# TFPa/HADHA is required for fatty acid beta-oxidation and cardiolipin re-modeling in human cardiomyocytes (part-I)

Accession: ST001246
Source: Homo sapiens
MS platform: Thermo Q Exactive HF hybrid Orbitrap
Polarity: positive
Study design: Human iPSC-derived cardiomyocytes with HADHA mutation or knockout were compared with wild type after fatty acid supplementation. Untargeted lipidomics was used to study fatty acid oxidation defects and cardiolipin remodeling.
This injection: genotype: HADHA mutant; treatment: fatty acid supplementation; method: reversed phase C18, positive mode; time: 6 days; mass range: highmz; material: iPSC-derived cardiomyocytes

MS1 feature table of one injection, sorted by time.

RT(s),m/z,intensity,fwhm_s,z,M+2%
283,1444.082,4.6e4,2,-,-
283,1641.544,4.5e4,3,1,-
283,1649.564,4.0e4,4,1,95
283,1223.798,4.0e4,4,-,-
283,1653.564,3.9e4,3,2,-
283,1738.085,3.4e4,3,-,-
283,1721.537,3.3e4,3,-,-
284,1790.058,1.3e5,4,1,-
284,1742.132,1.3e5,3,-,-
284,1770.086,1.2e5,3,1,-
284,1660.098,1.1e5,3,-,-
284,1677.563,6.1e4,2,-,-
284,1600.062,5.8e4,6,-,-
284,1284.292,5.4e4,2,2,-
284,1234.785,4.8e4,3,-,-
284,1690.035,4.7e4,2,-,-
284,1703.558,4.6e4,3,-,-
284,1259.289,4.6e4,3,2,-
284,1564.029,4.1e4,4,-,-
284,1221.294,4.1e4,3,-,-
284,1704.046,4.1e4,4,1,-
284,1289.269,3.8e4,2,-,-
284,1692.547,3.6e4,4,1,69
284,1793.053,3.5e4,3,-,-
284,1696.539,3.5e4,4,-,-
284,1688.552,3.5e4,4,1,-
284,1675.549,3.4e4,5,-,-
284,1656.067,4.2e4,3,-,-
284,1779.051,4.2e4,2,-,-
284,1715.023,4.2e4,2,-,-
284,1731.050,3.6e4,2,1,-
284,1789.036,5.0e4,2,-,-
284,1682.075,4.8e4,6,1,105
284,1582.033,3.7e4,5,-,-
285,1498.071,8.5e4,1,1,48
285,1562.088,5.4e4,2,-,-
285,1614.112,5.2e4,1,-,-
285,1768.570,4.8e4,2,-,-
285,1417.840,4.3e4,3,1,-
285,1756.554,4.2e4,3,-,-
